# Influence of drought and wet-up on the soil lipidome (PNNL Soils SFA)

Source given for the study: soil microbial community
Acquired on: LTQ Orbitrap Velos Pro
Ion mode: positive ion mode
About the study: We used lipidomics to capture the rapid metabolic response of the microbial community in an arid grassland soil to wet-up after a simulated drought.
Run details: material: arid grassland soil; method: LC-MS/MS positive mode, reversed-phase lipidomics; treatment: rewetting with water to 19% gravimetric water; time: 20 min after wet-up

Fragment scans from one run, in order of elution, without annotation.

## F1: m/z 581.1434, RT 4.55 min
'425.320','6'; '445.306','4'; '479.334','8'; '493.349','5'; '495.370','9'
'497.388','7'; '506.040','77'; '507.117','8'; '511.462','6'; '512.372','5'
'513.331','28'; '521.331','4'; '522.640','4'; '525.308','5'; '537.443','8'
'544.495','7'; '545.400','23'; '549.367','6'; '553.322','6'; '562.522','43'
'563.423','100'; '564.486','9'

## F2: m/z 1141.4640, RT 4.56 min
'281.099','4'; '367.136','6'; '453.172','9'; '539.210','12'; '625.246','15'
'711.283','15'; '797.319','13'; '883.357','11'; '969.393','10'; '1055.430','10'
'1141.465','100'

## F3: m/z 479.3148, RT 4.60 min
'343.171','4'; '357.197','7'; '359.204','3'; '377.221','9'; '395.269','12'
'421.278','3'; '423.258','5'; '433.309','4'; '443.285','8'; '451.284','16'
'460.370','4'; '461.308','100'

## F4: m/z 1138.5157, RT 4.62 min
'240.981','100'; '327.084','92'; '328.035','67'; '345.123','71'; '412.935','83'
'414.097','74'; '431.186','93'; '432.184','73'; '499.142','79'; '500.220','86'
'517.268','78'; '518.277','76'; '519.298','58'; '585.424','56'; '586.314','76'
'603.259','68'; '604.309','78'; '671.444','56'; '672.321','80'; '690.401','55'
'759.376','57'; '1121.496','72'

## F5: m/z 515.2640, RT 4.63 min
'147.032','5'; '153.053','8'; '163.037','5'; '171.075','6'; '315.173','6'
'317.282','3'; '333.186','13'; '335.216','24'; '337.213','3'; '351.194','23'
'447.310','8'; '461.358','3'; '479.315','26'; '496.526','6'; '497.337','100'

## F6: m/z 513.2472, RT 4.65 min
'147.030','9'; '153.054','10'; '171.028','9'; '299.178','6'; '313.133','4'
'317.144','8'; '331.173','6'; '335.190','45'; '349.138','34'; '445.378','3'
'477.291','11'; '495.287','100'

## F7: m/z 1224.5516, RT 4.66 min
'155.070','100'; '156.073','25'; '157.072','4'; '173.079','5'; '196.861','3'
'241.106','8'; '350.165','4'; '381.262','4'; '430.922','4'; '462.228','5'
'506.243','4'; '647.194','4'; '653.083','3'; '653.331','14'; '654.338','6'
'656.117','3'; '676.708','4'; '709.357','42'; '710.360','33'; '924.797','4'
'1050.284','4'; '1157.555','3'

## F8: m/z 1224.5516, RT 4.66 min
'241.003','40'; '327.009','100'; '328.156','50'; '345.072','47'; '413.182','52'
'431.234','46'; '432.205','44'; '499.360','35'; '500.258','37'; '501.286','41'
'517.247','58'; '518.289','53'; '585.413','64'; '586.326','62'; '671.147','43'
'672.328','52'; '673.397','50'; '691.359','36'; '709.473','80'; '758.514','38'
'1206.027','36'; '1206.843','37'

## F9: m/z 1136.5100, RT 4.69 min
'240.105','9'; '241.038','47'; '327.081','100'; '345.218','48'; '413.217','92'
'431.249','62'; '499.020','88'; '517.340','75'; '584.474','24'; '585.254','52'
'603.345','70'; '670.017','21'; '671.165','76'; '688.784','10'; '689.425','54'
'757.371','54'; '775.313','42'; '843.433','22'; '861.302','16'; '1015.449','12'
'1118.951','11'; '1119.660','20'

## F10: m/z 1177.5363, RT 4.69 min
'379.198','21'; '413.321','27'; '585.166','12'; '663.325','47'; '745.723','10'
'789.654','13'; '831.756','13'; '837.722','20'; '847.765','12'; '875.751','18'
'931.755','14'; '971.959','16'; '1019.769','19'; '1037.998','12'; '1083.942','17'
'1102.960','22'; '1105.731','22'; '1117.189','14'; '1120.028','16'; '1145.738','12'
'1159.833','100'; '1168.864','31'

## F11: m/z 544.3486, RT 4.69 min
'298.211','3'; '346.237','9'; '397.326','9'; '417.357','5'; '445.288','100'
'455.351','4'; '473.334','7'; '499.363','18'; '516.367','63'; '526.385','17'

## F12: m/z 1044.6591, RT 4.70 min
'592.344','5'; '643.470','34'; '661.472','100'; '675.559','9'; '679.552','4'
'879.765','4'; '1026.735','33'

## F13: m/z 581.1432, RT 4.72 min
'461.299','4'; '479.322','5'; '493.075','6'; '495.376','8'; '497.417','5'
'499.395','4'; '505.841','6'; '511.594','5'; '512.439','4'; '513.340','16'
'521.381','5'; '523.484','4'; '527.416','5'; '535.463','5'; '544.336','6'
'545.380','21'; '546.450','6'; '549.406','15'; '553.375','4'; '562.393','32'
'563.396','100'; '564.330','9'

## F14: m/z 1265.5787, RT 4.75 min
'542.740','7'; '637.643','5'; '646.494','5'; '751.446','5'; '787.364','6'
'809.519','5'; '842.802','5'; '925.403','5'; '955.674','9'; '968.330','7'
'1116.980','5'; '1163.874','11'; '1193.819','5'; '1196.687','11'; '1206.007','11'
'1211.843','6'; '1214.814','5'; '1221.057','5'; '1221.731','14'; '1233.043','10'
'1247.769','100'; '1248.867','6'

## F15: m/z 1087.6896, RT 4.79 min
'346.166','5'; '445.369','8'; '544.366','100'; '681.537','6'; '709.555','5'
'881.466','6'; '929.794','7'; '974.988','13'; '985.864','9'; '1003.314','5'
'1018.658','10'; '1019.555','5'; '1027.479','6'; '1028.894','9'; '1033.785','6'
'1043.676','14'; '1051.730','11'; '1055.575','11'; '1057.763','6'; '1059.709','5'
'1069.640','88'; '1070.591','13'

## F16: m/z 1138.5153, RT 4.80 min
'155.070','100'; '156.073','20'; '241.107','12'; '303.178','3'; '322.754','3'
'392.661','3'; '393.770','3'; '403.744','3'; '484.889','3'; '827.045','4'
'848.336','3'; '878.611','3'; '912.052','3'; '915.605','3'; '1075.346','3'

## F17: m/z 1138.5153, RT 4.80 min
'241.078','12'; '327.190','25'; '328.191','16'; '345.258','17'; '346.222','12'
'413.218','19'; '414.250','16'; '431.125','12'; '432.243','18'; '499.055','22'
'500.213','14'; '517.262','13'; '518.365','13'; '585.453','15'; '603.288','15'
'604.324','18'; '605.401','14'; '671.447','13'; '672.439','25'; '691.509','18'
'1120.080','15'; '1120.777','100'

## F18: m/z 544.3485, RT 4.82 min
'298.157','4'; '346.220','9'; '397.284','9'; '417.289','5'; '445.236','100'
'455.186','4'; '473.262','7'; '499.362','17'; '516.369','68'; '526.340','15'

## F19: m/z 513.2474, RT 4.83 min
'123.098','3'; '147.064','15'; '153.065','15'; '171.042','13'; '299.146','11'
'313.121','6'; '317.221','11'; '331.179','12'; '335.175','55'; '349.150','32'
'477.388','5'; '495.272','100'

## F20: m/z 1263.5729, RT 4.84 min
'653.190','14'; '720.462','13'; '739.681','11'; '846.286','12'; '871.618','12'
'876.473','10'; '887.698','17'; '900.898','13'; '905.588','11'; '1023.873','10'
'1043.801','11'; '1133.081','17'; '1160.758','12'; '1182.858','11'; '1183.985','10'
'1194.807','16'; '1201.835','19'; '1219.957','26'; '1227.795','31'; '1231.933','18'
'1245.072','36'; '1245.890','100'

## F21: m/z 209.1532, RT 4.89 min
'137.125','4'; '139.051','10'; '141.175','3'; '149.041','7'; '153.161','10'
'163.171','5'; '165.144','8'; '167.201','10'; '173.120','10'; '181.161','14'
'191.125','100'

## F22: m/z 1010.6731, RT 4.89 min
'558.434','5'; '609.437','29'; '627.408','100'; '861.485','5'; '879.753','7'
'974.832','3'; '992.757','40'

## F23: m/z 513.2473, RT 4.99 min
'147.007','8'; '153.051','11'; '171.045','8'; '299.146','3'; '313.076','9'
'317.169','3'; '331.136','20'; '335.150','24'; '349.141','29'; '445.323','4'
'469.345','3'; '477.323','9'; '495.268','100'

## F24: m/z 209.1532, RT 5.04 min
'85.099','5'; '107.113','4'; '109.000','3'; '121.089','3'; '125.169','6'
'135.110','8'; '149.146','9'; '151.118','18'; '153.128','26'; '165.216','4'
'167.148','7'; '177.095','4'; '181.165','14'; '182.069','7'; '191.220','100'

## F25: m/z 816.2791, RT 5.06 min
'291.062','21'; '309.074','91'; '381.169','6'; '399.118','35'; '426.981','31'
'517.149','6'; '545.232','11'; '561.824','6'; '563.168','100'; '653.393','6'
'680.636','5'; '681.300','11'; '703.688','8'; '788.716','7'; '797.780','3'
'798.648','17'

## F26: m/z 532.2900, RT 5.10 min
'112.051','9'; '147.080','65'; '148.084','33'; '153.091','10'; '179.070','22'
'180.074','12'; '247.096','13'; '248.103','8'; '256.265','11'; '274.273','14'
'288.129','20'; '290.269','66'; '374.937','23'; '430.257','9'; '442.049','9'
'462.306','9'; '470.036','19'; '480.321','12'; '487.066','10'; '488.133','11'
'498.031','18'; '515.059','100'

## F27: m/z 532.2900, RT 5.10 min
'290.257','11'; '367.198','4'; '368.199','5'; '412.303','4'; '430.265','6'
'444.413','5'; '448.293','7'; '462.382','6'; '464.280','8'; '472.431','8'
'476.395','4'; '478.408','6'; '480.377','26'; '486.401','5'; '496.362','18'
'497.317','19'; '498.377','14'; '500.469','4'; '504.384','4'; '513.653','23'
'514.412','100'; '515.250','47'

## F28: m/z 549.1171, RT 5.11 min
'423.311','4'; '429.110','4'; '436.377','5'; '447.262','5'; '461.362','6'
'463.396','5'; '479.317','5'; '481.300','17'; '485.399','4'; '489.330','7'
'491.398','8'; '493.298','7'; '503.386','6'; '505.386','4'; '512.366','7'
'513.340','21'; '514.351','4'; '517.358','6'; '521.337','12'; '530.392','46'
'531.354','100'; '532.329','12'

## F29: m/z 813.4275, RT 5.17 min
'290.098','4'; '400.250','6'; '402.321','3'; '440.205','8'; '534.380','4'
'551.353','22'; '552.317','3'; '569.453','7'; '644.393','4'; '646.422','29'
'662.428','8'; '681.455','7'; '702.398','5'; '753.596','7'; '767.664','7'
'769.610','21'; '777.540','6'; '785.539','4'; '795.538','100'; '796.520','4'

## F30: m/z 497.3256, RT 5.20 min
'97.064','14'; '133.101','13'; '135.117','16'; '147.080','100'; '149.096','13'
'153.091','22'; '161.059','15'; '163.075','17'; '171.101','22'; '209.081','16'
'233.081','13'; '287.127','32'; '305.137','26'; '339.194','14'; '371.256','13'
'395.256','25'; '411.252','13'; '413.269','14'; '423.252','24'; '461.305','41'
'479.316','90'; '497.330','68'

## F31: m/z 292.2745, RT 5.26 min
'122.032','16'; '123.046','6'; '242.276','9'; '243.204','100'; '273.295','32'

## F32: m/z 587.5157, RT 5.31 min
'242.275','14'; '272.284','27'; '282.291','10'; '297.317','15'; '298.271','83'
'299.243','10'; '315.386','8'; '316.337','24'; '341.312','7'; '418.387','10'
'419.416','47'; '514.593','7'; '519.410','9'; '527.453','8'; '539.715','7'
'543.607','17'; '551.577','12'; '568.517','21'; '569.465','100'; '570.481','15'

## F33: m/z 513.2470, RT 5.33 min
'147.028','8'; '153.100','8'; '171.023','6'; '299.150','5'; '317.256','5'
'331.263','4'; '335.194','50'; '349.170','38'; '442.318','8'; '445.315','4'
'477.400','11'; '495.272','100'

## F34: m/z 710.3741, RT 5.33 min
'302.168','100'; '303.188','6'; '309.127','11'; '409.201','14'; '642.400','4'
'674.642','4'; '691.555','11'; '692.532','25'; '693.551','3'

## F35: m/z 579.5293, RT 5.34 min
'290.254','12'; '291.269','12'; '292.301','5'; '477.256','7'; '491.357','3'
'493.353','7'; '495.303','6'; '510.720','3'; '511.404','20'; '517.309','6'
'521.386','8'; '523.288','6'; '533.368','4'; '535.395','4'; '543.372','16'
'544.394','5'; '547.470','4'; '551.362','4'; '561.408','100'; '562.373','21'

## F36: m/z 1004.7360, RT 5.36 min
'290.217','15'; '661.590','5'; '662.474','4'; '705.617','6'; '707.512','4'
'778.698','3'; '820.769','3'; '859.618','4'; '891.617','20'; '892.661','6'
'944.758','4'; '946.571','3'; '959.824','7'; '968.625','6'; '969.745','4'
'972.741','40'; '973.668','8'; '976.776','19'; '985.654','6'; '986.720','100'
'987.739','21'

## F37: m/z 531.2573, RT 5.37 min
'335.274','3'; '353.216','5'; '367.292','7'; '407.221','3'; '429.354','5'
'455.436','3'; '461.331','3'; '463.428','7'; '471.369','6'; '475.192','9'
'477.327','5'; '479.399','4'; '485.336','4'; '495.315','19'; '512.493','12'
'513.396','100'; '514.450','11'

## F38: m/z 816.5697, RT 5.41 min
'346.234','3'; '364.268','6'; '453.423','4'; '477.365','10'; '545.441','3'
'562.466','3'; '566.537','7'; '590.511','31'; '658.613','9'; '675.632','5'
'679.590','10'; '685.600','6'; '687.711','4'; '703.617','100'; '731.585','16'
'771.620','22'; '788.682','95'; '798.659','90'; '799.600','5'

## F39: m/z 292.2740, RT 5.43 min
'122.035','14'; '123.057','6'; '242.233','9'; '243.192','100'; '244.189','6'
'273.190','30'

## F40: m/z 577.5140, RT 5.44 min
'147.044','5'; '288.253','31'; '289.257','5'; '290.269','100'; '309.185','6'
'401.195','3'; '521.255','5'; '542.253','52'

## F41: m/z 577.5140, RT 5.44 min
'288.199','15'; '289.226','3'; '290.217','100'; '542.275','6'; '559.378','13'
'560.295','6'

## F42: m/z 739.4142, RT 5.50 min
'223.056','4'; '346.226','3'; '363.272','4'; '394.205','10'; '448.380','5'
'465.284','11'; '493.351','39'; '547.427','14'; '592.431','32'; '595.360','8'
'620.436','6'; '640.389','70'; '668.395','3'; '671.407','11'; '683.437','5'
'693.814','6'; '694.522','40'; '703.508','4'; '706.540','4'; '711.468','100'
'720.528','9'; '721.463','56'

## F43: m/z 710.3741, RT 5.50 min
'143.070','10'; '174.077','3'; '209.080','5'; '284.186','11'; '302.197','100'
'309.133','16'; '409.185','8'; '710.375','58'

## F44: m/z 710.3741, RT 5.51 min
'284.068','4'; '302.165','100'; '303.198','6'; '309.038','11'; '409.169','15'
'597.440','5'; '642.386','6'; '674.578','6'; '675.536','4'; '682.520','4'
'691.562','17'; '692.498','41'; '693.419','6'

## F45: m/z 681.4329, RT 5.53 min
'308.170','4'; '322.164','4'; '393.271','5'; '421.268','36'; '533.787','10'
'534.418','100'; '568.441','5'; '636.498','3'; '653.466','84'; '663.470','19'

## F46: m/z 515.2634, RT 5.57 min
'258.192','100'; '335.132','6'; '351.125','8'; '353.148','12'; '447.244','3'
'479.340','9'; '496.453','6'; '497.318','57'

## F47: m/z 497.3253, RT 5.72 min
'109.101','86'; '123.117','28'; '133.101','19'; '135.117','36'; '147.080','52'
'153.091','16'; '161.059','25'; '171.101','20'; '287.127','19'; '339.195','18'
'343.190','30'; '355.190','34'; '377.246','29'; '393.241','18'; '395.257','40'
'405.242','16'; '411.252','31'; '413.267','20'; '423.252','27'; '461.305','98'
'479.316','100'; '497.328','84'

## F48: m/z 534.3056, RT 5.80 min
'95.085','4'; '121.102','6'; '137.099','4'; '147.080','14'; '148.084','8'
'167.118','10'; '173.057','4'; '181.134','16'; '185.163','5'; '195.112','25'
'209.128','49'; '242.244','6'; '290.269','81'; '294.215','4'; '308.196','24'
'322.211','38'; '332.193','4'; '334.205','100'; '352.217','12'; '410.238','5'
'507.108','58'; '516.355','16'

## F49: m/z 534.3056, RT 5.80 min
'163.108','9'; '169.149','4'; '171.093','6'; '189.026','19'; '207.050','14'
'229.078','8'; '290.326','30'; '334.312','9'; '369.165','29'; '421.288','62'
'466.376','6'; '474.405','7'; '476.392','4'; '477.382','4'; '478.291','8'
'488.236','5'; '498.417','11'; '499.328','9'; '506.454','18'; '515.394','31'
'516.408','100'; '517.355','95'

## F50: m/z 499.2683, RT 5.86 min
'133.032','26'; '147.014','11'; '153.067','6'; '293.159','3'; '299.186','7'
'317.154','5'; '335.173','49'; '365.053','4'; '411.286','3'; '413.356','3'
'431.243','6'; '453.390','3'; '463.296','14'; '481.277','100'; '482.339','6'

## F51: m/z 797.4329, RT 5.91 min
'274.207','4'; '384.281','5'; '424.269','4'; '518.348','5'; '535.386','21'
'536.377','5'; '600.547','4'; '630.431','36'; '646.448','8'; '665.414','6'
'686.472','8'; '751.584','7'; '753.615','23'; '761.582','5'; '769.553','4'
'779.541','100'; '780.571','10'

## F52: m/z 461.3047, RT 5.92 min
'307.285','5'; '325.248','5'; '327.245','5'; '333.273','5'; '335.311','6'
'337.199','6'; '339.191','4'; '341.236','4'; '351.264','9'; '359.258','9'
'377.263','50'; '379.289','5'; '391.301','9'; '392.314','8'; '393.288','26'
'405.297','26'; '415.347','5'; '419.342','18'; '425.389','11'; '433.382','15'
'442.335','6'; '443.364','100'

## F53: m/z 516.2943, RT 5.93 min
'274.256','7'; '290.210','26'; '351.237','4'; '352.196','4'; '414.384','3'
'448.328','10'; '456.449','4'; '470.360','3'; '472.374','3'; '480.310','16'
'481.389','6'; '484.379','3'; '497.444','6'; '498.386','100'; '499.296','68'
'507.578','4'

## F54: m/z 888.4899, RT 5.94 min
'120.081','49'; '219.149','50'; '220.152','28'; '247.144','100'; '248.147','62'
'295.144','33'; '296.147','28'; '302.194','16'; '347.215','16'; '349.191','28'
'350.194','36'; '394.212','49'; '395.215','71'; '396.218','32'; '448.258','20'
'449.262','35'; '450.265','21'; '494.283','17'; '497.262','20'; '542.284','16'
'596.331','17'; '597.333','19'

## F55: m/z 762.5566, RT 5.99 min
'229.162','9'; '265.125','4'; '273.194','12'; '367.264','5'; '411.343','7'
'463.459','3'; '507.566','4'; '648.552','5'; '649.475','5'; '694.510','4'
'726.593','4'; '727.595','3'; '734.583','5'; '744.092','14'; '744.855','35'
'745.652','100'

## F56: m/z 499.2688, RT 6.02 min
'133.038','12'; '147.023','11'; '153.034','8'; '171.028','5'; '299.153','11'
'317.158','9'; '335.176','83'; '431.268','6'; '453.337','4'; '463.331','7'
'481.283','100'

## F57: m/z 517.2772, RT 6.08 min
'353.182','15'; '377.202','20'; '393.210','7'; '415.385','3'; '433.227','4'
'447.246','4'; '449.313','18'; '459.319','6'; '461.210','55'; '481.271','16'
'499.293','100'; '500.314','46'

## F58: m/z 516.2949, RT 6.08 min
'274.223','3'; '290.300','14'; '351.253','3'; '448.395','3'; '480.425','7'
'498.333','52'; '499.276','100'; '499.936','3'

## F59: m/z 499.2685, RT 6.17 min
'147.023','14'; '153.044','11'; '171.037','7'; '299.167','12'; '317.165','14'
'335.177','97'; '463.353','3'; '481.305','100'

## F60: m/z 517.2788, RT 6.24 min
'353.203','12'; '377.301','4'; '393.319','3'; '415.328','4'; '429.408','4'
'449.367','10'; '457.506','3'; '459.402','4'; '461.396','9'; '465.553','3'
'471.408','5'; '472.424','3'; '481.462','10'; '482.452','5'; '498.719','7'
'499.384','100'; '500.360','8'

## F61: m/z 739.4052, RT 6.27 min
'277.225','3'; '305.106','5'; '361.212','28'; '599.385','15'; '615.347','4'
'637.527','11'; '653.522','3'; '655.464','9'; '664.597','6'; '665.520','5'
'669.479','5'; '670.488','7'; '671.456','70'; '677.640','3'; '681.535','4'
'683.408','100'; '695.608','3'; '703.527','9'; '720.549','18'; '721.517','71'
'722.550','3'

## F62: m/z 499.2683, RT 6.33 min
'123.135','4'; '147.057','23'; '153.036','18'; '171.052','9'; '299.159','17'
'317.145','21'; '335.186','94'; '481.318','100'

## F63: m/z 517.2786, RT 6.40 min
'353.322','4'; '377.275','24'; '381.309','5'; '391.293','3'; '393.256','11'
'411.346','3'; '415.347','4'; '429.351','6'; '431.382','4'; '433.411','4'
'447.385','3'; '449.308','33'; '459.562','5'; '461.332','100'; '463.491','5'
'465.472','6'; '471.427','4'; '481.298','19'; '482.401','4'; '498.475','4'
'499.377','92'; '500.412','5'
